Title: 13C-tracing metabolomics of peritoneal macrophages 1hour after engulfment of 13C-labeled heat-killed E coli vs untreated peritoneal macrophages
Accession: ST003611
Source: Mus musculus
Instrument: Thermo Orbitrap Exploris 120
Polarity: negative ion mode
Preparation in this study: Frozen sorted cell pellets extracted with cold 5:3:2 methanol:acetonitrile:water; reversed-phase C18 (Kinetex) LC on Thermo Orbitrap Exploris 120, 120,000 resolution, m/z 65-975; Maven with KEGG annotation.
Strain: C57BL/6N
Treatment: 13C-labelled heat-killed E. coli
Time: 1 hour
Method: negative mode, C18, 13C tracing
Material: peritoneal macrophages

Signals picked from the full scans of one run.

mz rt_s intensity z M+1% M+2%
389.309 135 2.3e8 1 24 3
793.502 135 2.2e7 1 47 14
467.287 135 8.5e6 1 22 7
453.271 135 1.5e6 1 26 -
761.535 135 1.4e6 - - -
799.522 135 1.2e6 1 46 -
116.929 136 2.5e7 - - -
843.518 136 1.3e7 1 54 14
366.222 136 4.4e6 - - -
789.548 136 3.7e6 1 26 -
361.278 136 2.8e6 - - -
760.513 136 2.3e6 - - -
743.487 136 3.2e6 1 43 10
134.895 137 4.8e6 - - -
341.270 137 1.7e6 1 27 -
869.534 137 2.1e7 1 56 16
875.554 137 1.3e6 1 47 -
185.155 137 5.3e6 1 11 -
297.244 138 8.1e6 1 21 -
788.545 138 6.7e6 - - -
515.450 138 1.8e6 1 36 -
407.266 138 1.8e6 1 26 -
700.529 138 1.3e6 1 46 15
769.503 138 1.9e7 1 48 13
786.529 138 2.5e6 1 53 -
116.929 138 3.7e7 - - -
793.503 139 6.8e6 - - -
199.170 139 5.4e6 1 14 -
117.929 139 5.0e6 - - -
529.466 139 1.8e6 1 32 -
845.534 139 1.2e7 1 51 15
165.041 139 4.5e6 - - -
881.519 139 1.7e6 1 59 -
819.518 139 1.3e8 1 52 14
91.058 139 6.7e6 - - -
91.170 139 3.4e6 - - -
116.929 139 4.2e7 - - -
825.538 139 7.4e6 1 41 11
126.965 140 1.2e6 - - -
871.549 140 4.1e6 1 49 -
114.934 140 2.1e6 - - -
118.927 140 1.4e6 - - -
443.242 141 2.4e6 1 25 37
311.259 141 1.1e6 - - -
329.288 141 1.1e6 - - -
769.503 142 4.5e6 1 47 -
341.174 142 3.8e6 - - -
744.555 142 1.2e6 - - -
205.160 142 3.1e6 1 16 -
795.518 142 9.9e7 1 47 12
88.391 142 5.1e6 - - -
743.523 142 2.3e6 1 50 -
88.503 142 2.2e6 - - -
857.518 142 2.4e7 1 51 15
871.549 142 8.5e6 1 57 19
801.538 142 5.3e6 1 47 11
883.534 143 2.6e7 1 52 15
117.929 143 5.4e6 - - -
343.171 143 1.5e6 - - -
116.929 143 4.8e7 - - -
112.986 143 3.9e6 - - -
91.282 143 1.3e6 - - -
213.186 143 3.7e6 1 18 -
114.934 143 2.4e6 - - -
821.534 144 3.8e7 1 49 13
827.554 144 1.8e6 1 44 -
199.170 144 1.7e7 1 13 -
299.259 144 2.5e6 1 22 -
505.375 144 1.3e6 1 29 -
745.503 144 1.2e7 1 49 -
529.466 144 6.5e6 1 34 6
297.244 145 2.2e6 1 21 -
847.549 145 2.2e6 1 56 17
118.927 145 1.4e6 - - -
114.934 146 2.3e6 - - -
158.939 146 1.9e6 - - -
85.836 146 1.3e6 - - -
91.282 146 1.3e6 - - -
821.534 146 4.2e7 1 48 13
827.554 146 1.6e6 1 44 -
771.518 147 1.2e8 1 46 12
85.725 147 6.3e6 - - -
777.538 147 5.3e6 1 46 9
271.228 147 2.0e6 1 21 -
369.301 147 2.1e6 1 23 -
873.565 147 3.3e6 1 57 18
859.534 148 6.1e6 1 54 16
833.519 148 2.5e6 1 68 -
114.934 149 2.0e6 - - -
158.939 149 1.8e6 - - -
797.534 149 1.8e7 1 47 14
301.217 150 1.1e6 1 25 -
158.939 150 1.8e6 - - -
213.186 151 3.2e6 1 15 -
543.482 151 1.2e6 1 36 -
116.929 152 4.1e7 - - -
339.290 152 2.3e6 1 25 -
145.963 152 3.0e6 - - -
116.929 153 4.2e7 - - -
823.549 153 3.0e7 1 50 14
